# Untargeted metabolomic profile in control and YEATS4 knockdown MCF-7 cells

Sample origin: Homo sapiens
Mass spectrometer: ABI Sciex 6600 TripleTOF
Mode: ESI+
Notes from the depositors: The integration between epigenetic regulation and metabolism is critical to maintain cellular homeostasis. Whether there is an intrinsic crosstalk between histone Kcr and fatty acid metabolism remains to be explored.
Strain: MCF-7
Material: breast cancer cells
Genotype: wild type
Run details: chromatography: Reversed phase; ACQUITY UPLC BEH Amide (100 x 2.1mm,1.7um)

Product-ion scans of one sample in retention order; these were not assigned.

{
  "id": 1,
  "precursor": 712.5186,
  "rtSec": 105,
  "data": [[653.440, 2], [571.498, 100], [569.716, 2], [330.294, 3], [311.277, 2], [285.252, 7], [184.076, 3]]
}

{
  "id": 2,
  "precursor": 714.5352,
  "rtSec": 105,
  "data": [[714.538, 18], [573.513, 100], [571.498, 8], [434.279, 2], [285.250, 2], [184.082, 20]]
}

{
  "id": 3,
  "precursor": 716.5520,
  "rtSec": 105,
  "data": [[716.557, 22], [575.527, 100], [573.503, 2], [184.080, 41]]
}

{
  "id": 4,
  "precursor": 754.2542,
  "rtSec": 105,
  "data": [[695.489, 10], [575.527, 4], [571.485, 3], [184.080, 100]]
}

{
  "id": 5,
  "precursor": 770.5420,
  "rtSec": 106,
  "data": [[754.570, 31], [711.457, 8], [695.492, 2], [629.575, 4], [184.080, 100]]
}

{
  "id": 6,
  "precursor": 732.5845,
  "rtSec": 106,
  "data": [[732.585, 85], [184.080, 100]]
}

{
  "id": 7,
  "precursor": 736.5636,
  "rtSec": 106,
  "data": [[732.585, 100], [595.495, 10], [184.080, 46]]
}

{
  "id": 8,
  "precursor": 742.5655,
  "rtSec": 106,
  "data": [[742.562, 43], [736.603, 4], [726.538, 2], [683.444, 6], [601.543, 100], [595.498, 12], [184.078, 52]]
}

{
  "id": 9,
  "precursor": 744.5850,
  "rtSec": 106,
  "data": [[744.581, 94], [603.561, 5], [184.080, 100]]
}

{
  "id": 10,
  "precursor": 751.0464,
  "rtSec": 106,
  "data": [[751.045, 4], [744.581, 100], [610.517, 3], [603.554, 6], [184.082, 40]]
}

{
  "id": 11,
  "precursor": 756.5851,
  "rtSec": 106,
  "data": [[756.586, 100], [184.080, 87]]
}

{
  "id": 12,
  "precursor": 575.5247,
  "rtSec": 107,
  "data": [[575.524, 100], [386.285, 4], [379.676, 3], [340.865, 3], [265.264, 7], [247.242, 3], [239.255, 3], [237.227, 12], [167.144, 3], [163.151, 4], [151.152, 3], [137.138, 3], [135.125, 7], [123.121, 6], [122.078, 3], [121.103, 6], [111.121, 4], [109.105, 6], [107.093, 3], [97.102, 6], [95.087, 16], [93.072, 3], [83.091, 6], [81.072, 3], [73.914, 3], [69.074, 3], [67.057, 3], [57.072, 3]]
}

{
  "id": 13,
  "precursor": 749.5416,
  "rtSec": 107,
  "data": [[731.554, 2], [575.527, 5], [476.329, 3], [187.082, 3], [186.085, 16], [185.080, 25], [184.080, 100], [86.099, 2]]
}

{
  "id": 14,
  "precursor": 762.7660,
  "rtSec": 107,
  "data": [[621.508, 13], [186.084, 12], [185.082, 26], [184.078, 100], [86.098, 2]]
}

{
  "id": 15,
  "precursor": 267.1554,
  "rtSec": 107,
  "data": [[267.151, 22], [261.290, 7], [239.160, 15], [237.145, 15], [222.128, 15], [221.160, 7], [211.092, 7], [209.157, 15], [192.062, 7], [177.158, 6], [177.055, 6], [176.838, 6], [174.105, 7], [173.185, 7], [167.099, 15], [165.119, 7], [164.104, 7], [158.843, 7], [139.104, 15], [124.092, 22], [123.085, 22], [122.075, 100], [101.061, 7], [98.988, 22], [83.049, 7], [81.049, 29], [59.063, 15], [55.060, 7]]
}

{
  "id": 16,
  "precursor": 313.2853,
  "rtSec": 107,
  "data": [[290.015, 50], [281.024, 50], [273.838, 50], [267.126, 50], [248.032, 50], [245.812, 50], [239.158, 50], [237.143, 50], [233.240, 50], [219.125, 50], [218.192, 50], [211.050, 43], [206.764, 43], [204.999, 43], [203.860, 43], [190.178, 50], [186.780, 50], [173.833, 50], [164.928, 50], [136.066, 100], [133.008, 50], [122.044, 50], [85.099, 50], [81.050, 50], [60.082, 50], [57.069, 50], [45.062, 50], [43.054, 50]]
}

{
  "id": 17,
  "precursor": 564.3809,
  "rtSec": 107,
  "data": [[547.367, 32], [503.324, 32], [397.259, 16], [396.162, 16], [368.049, 16], [338.787, 16], [329.115, 16], [324.309, 16], [316.809, 16], [313.381, 16], [309.210, 16], [306.304, 32], [266.275, 16], [265.159, 16], [254.243, 16], [234.861, 16], [221.156, 16], [177.119, 100], [175.091, 16], [140.931, 16], [133.092, 47], [122.997, 16], [120.973, 16], [89.063, 47], [79.066, 16], [51.935, 16], [45.976, 32], [45.033, 16]]
}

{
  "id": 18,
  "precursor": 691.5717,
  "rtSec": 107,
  "data": [[597.926, 3], [597.228, 7], [550.515, 64], [549.523, 7], [548.499, 7], [535.754, 3], [535.107, 3], [481.551, 3], [467.080, 3], [421.463, 3], [393.328, 3], [348.754, 3], [322.790, 3], [313.819, 3], [313.296, 3], [290.048, 3], [230.833, 3], [202.948, 3], [200.857, 3], [187.120, 3], [185.084, 16], [184.082, 100], [177.113, 3], [175.166, 3], [125.005, 10], [112.842, 3], [108.963, 3], [61.000, 3]]
}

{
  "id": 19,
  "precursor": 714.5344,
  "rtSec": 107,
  "data": [[691.543, 3], [655.454, 3], [573.513, 100], [531.462, 3], [184.082, 19]]
}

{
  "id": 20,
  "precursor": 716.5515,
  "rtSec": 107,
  "data": [[716.553, 23], [575.531, 100], [184.080, 44]]
}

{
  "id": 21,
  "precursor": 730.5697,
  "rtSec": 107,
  "data": [[730.570, 75], [184.080, 100]]
}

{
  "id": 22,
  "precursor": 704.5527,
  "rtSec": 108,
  "data": [[704.558, 54], [184.082, 100]]
}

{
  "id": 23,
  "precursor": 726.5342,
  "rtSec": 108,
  "data": [[726.538, 73], [718.567, 100], [667.454, 17], [585.509, 2], [543.455, 6], [184.080, 59], [146.985, 3]]
}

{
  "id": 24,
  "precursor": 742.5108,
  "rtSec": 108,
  "data": [[726.530, 19], [683.429, 12], [667.457, 7], [601.543, 100], [600.530, 5], [184.080, 60], [162.963, 3]]
}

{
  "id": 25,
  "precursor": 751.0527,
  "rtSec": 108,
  "data": [[751.061, 100], [742.573, 46], [736.832, 13], [732.596, 13], [706.757, 13], [692.471, 13], [691.455, 13], [683.462, 13], [622.921, 13], [610.528, 19], [609.528, 13], [601.546, 82], [600.540, 13], [567.454, 13], [559.002, 13], [549.527, 13], [547.489, 13], [478.248, 13], [477.348, 19], [476.335, 26], [450.316, 13], [440.015, 13], [348.867, 13], [306.272, 13], [186.093, 13], [185.092, 13], [184.078, 65], [120.131, 13]]
}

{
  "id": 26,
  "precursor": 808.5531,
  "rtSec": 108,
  "data": [[749.537, 2], [262.060, 3], [185.086, 2], [184.080, 100]]
}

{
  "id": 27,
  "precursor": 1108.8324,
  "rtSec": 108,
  "data": [[961.075, 5], [808.613, 100], [755.559, 5], [754.562, 5], [749.552, 8], [733.582, 5], [731.566, 5], [547.930, 3], [547.808, 3], [546.746, 3], [545.741, 3], [537.835, 3], [535.468, 3], [534.853, 3], [534.174, 3], [532.863, 5], [529.533, 3], [526.233, 3], [524.552, 3], [520.901, 3], [519.498, 3], [494.166, 3], [486.929, 3], [484.705, 3], [481.388, 5], [402.441, 5], [221.166, 5], [184.080, 26]]
}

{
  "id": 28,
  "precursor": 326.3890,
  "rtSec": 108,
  "data": [[326.388, 100], [311.729, 3], [292.098, 3], [267.271, 3], [242.254, 3], [226.792, 2], [226.084, 2], [225.773, 2], [224.801, 2], [224.251, 2], [224.140, 2], [219.100, 2], [218.150, 2], [217.893, 2], [217.134, 2], [214.259, 3], [204.139, 3], [196.068, 3], [186.224, 8], [183.105, 3], [147.131, 3], [134.124, 3], [98.989, 33], [90.040, 3], [73.009, 3], [70.029, 3], [59.052, 3], [50.990, 3]]
}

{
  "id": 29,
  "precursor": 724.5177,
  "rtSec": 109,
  "data": [[671.767, 9], [665.433, 52], [616.833, 9], [598.957, 9], [583.488, 61], [581.853, 9], [561.514, 9], [541.445, 18], [541.154, 9], [519.469, 9], [501.349, 9], [500.327, 9], [478.217, 9], [365.226, 9], [361.292, 9], [351.054, 9], [330.254, 9], [326.393, 23], [294.298, 9], [245.007, 9], [206.007, 9], [186.089, 9], [185.082, 14], [184.076, 100], [176.129, 9], [165.853, 9], [146.988, 9], [103.138, 9]]
}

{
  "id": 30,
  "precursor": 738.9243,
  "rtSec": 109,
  "data": [[724.535, 3], [695.511, 3], [598.513, 50], [597.506, 100], [575.531, 3], [361.294, 3], [313.284, 4], [312.267, 3], [311.267, 14], [269.239, 5], [203.180, 3], [184.080, 5], [93.071, 3], [91.056, 3], [83.090, 3], [81.071, 3]]
}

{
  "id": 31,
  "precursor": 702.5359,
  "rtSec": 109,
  "data": [[702.537, 48], [561.511, 5], [547.496, 10], [184.080, 100]]
}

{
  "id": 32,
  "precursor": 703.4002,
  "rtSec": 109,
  "data": [[562.517, 4], [561.511, 3], [185.082, 16], [184.078, 100]]
}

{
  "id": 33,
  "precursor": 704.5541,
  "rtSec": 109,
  "data": [[704.554, 49], [184.080, 100]]
}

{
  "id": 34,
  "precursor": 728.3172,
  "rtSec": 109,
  "data": [[704.550, 100], [184.080, 99]]
}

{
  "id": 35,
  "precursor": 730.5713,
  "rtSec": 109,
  "data": [[730.566, 68], [184.080, 100]]
}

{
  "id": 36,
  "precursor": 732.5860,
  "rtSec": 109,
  "data": [[732.585, 75], [730.566, 5], [184.080, 100]]
}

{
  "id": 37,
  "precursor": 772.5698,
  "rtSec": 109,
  "data": [[732.585, 100], [184.080, 62]]
}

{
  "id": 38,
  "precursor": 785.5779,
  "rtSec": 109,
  "data": [[772.609, 25], [726.485, 3], [705.562, 4], [185.080, 13], [184.082, 100]]
}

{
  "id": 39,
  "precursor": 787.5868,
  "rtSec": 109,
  "data": [[785.624, 18], [185.084, 22], [184.080, 100]]
}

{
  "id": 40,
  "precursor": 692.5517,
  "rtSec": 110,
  "data": [[692.549, 48], [184.080, 100]]
}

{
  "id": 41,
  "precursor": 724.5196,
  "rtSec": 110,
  "data": [[724.520, 69], [692.553, 63], [665.433, 16], [608.231, 2], [583.501, 13], [551.525, 2], [541.436, 5], [519.475, 4], [480.685, 2], [478.349, 2], [466.768, 2], [451.336, 2], [450.316, 4], [431.843, 2], [412.195, 2], [361.281, 4], [358.657, 2], [336.143, 2], [232.731, 2], [209.228, 2], [186.086, 2], [185.082, 2], [184.080, 100], [146.983, 4], [125.007, 2], [115.154, 2], [109.000, 2], [86.098, 4]]
}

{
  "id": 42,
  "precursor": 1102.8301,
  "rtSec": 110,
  "data": [[1102.837, 100], [991.448, 7], [830.224, 7], [783.227, 7], [771.886, 7], [768.415, 7], [764.590, 7], [755.555, 7], [733.582, 11], [732.581, 7], [724.509, 14], [704.539, 7], [692.061, 7], [641.451, 7], [609.552, 7], [409.304, 4], [409.136, 4], [408.824, 4], [407.041, 4], [406.389, 4], [405.743, 4], [404.889, 4], [390.293, 7], [317.893, 7], [314.305, 7], [267.319, 7], [217.938, 7], [84.051, 7]]
}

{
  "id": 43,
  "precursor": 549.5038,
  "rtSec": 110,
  "data": [[549.510, 100], [237.232, 13], [226.280, 13], [225.891, 13], [224.045, 13], [223.942, 13], [223.127, 13], [223.005, 7], [222.191, 7], [221.867, 7], [219.206, 7], [214.975, 7], [206.128, 7], [205.855, 7], [197.989, 7], [194.903, 7], [191.220, 7], [189.212, 7], [183.796, 13], [181.027, 7], [166.841, 7], [165.156, 7], [160.109, 7], [156.162, 13], [155.081, 7], [153.089, 7], [97.102, 20], [81.075, 13]]
}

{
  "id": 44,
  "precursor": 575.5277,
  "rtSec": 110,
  "data": [[575.521, 100], [549.510, 8], [265.264, 5], [247.249, 5], [237.232, 13], [219.218, 5], [194.242, 3], [186.945, 3], [180.143, 3], [177.156, 3], [155.976, 3], [137.138, 5], [135.122, 5], [134.895, 3], [131.089, 3], [125.145, 3], [123.117, 5], [122.163, 3], [121.102, 5], [113.099, 3], [111.120, 5], [109.105, 5], [99.083, 5], [95.088, 10], [83.087, 13], [81.071, 8], [69.072, 8], [67.057, 8]]
}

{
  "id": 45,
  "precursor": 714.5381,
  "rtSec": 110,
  "data": [[714.538, 17], [655.454, 6], [575.537, 2], [573.513, 100], [184.076, 12]]
}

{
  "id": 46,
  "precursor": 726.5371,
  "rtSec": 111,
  "data": [[726.534, 100], [718.567, 63], [667.457, 18], [577.539, 2], [543.462, 6], [521.473, 2], [184.080, 37], [146.986, 4], [86.096, 4]]
}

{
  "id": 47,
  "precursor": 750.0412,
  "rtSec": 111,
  "data": [[750.037, 7], [726.538, 100], [721.014, 2], [691.458, 3], [667.472, 16], [623.433, 3], [609.511, 3], [543.465, 8], [521.485, 3], [478.346, 2], [477.332, 2], [476.338, 4], [356.364, 2], [185.088, 3], [184.080, 20], [146.986, 3]]
}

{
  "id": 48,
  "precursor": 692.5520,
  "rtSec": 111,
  "data": [[692.552, 43], [184.080, 100]]
}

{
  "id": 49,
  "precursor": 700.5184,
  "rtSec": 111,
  "data": [[700.515, 83], [692.552, 60], [641.439, 27], [559.487, 5], [517.436, 10], [495.460, 4], [184.078, 100], [146.984, 6], [86.098, 4]]
}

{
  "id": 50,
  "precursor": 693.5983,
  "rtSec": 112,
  "data": [[185.082, 15], [184.080, 100]]
}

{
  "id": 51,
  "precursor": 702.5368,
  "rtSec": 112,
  "data": [[702.536, 51], [561.507, 3], [184.080, 100]]
}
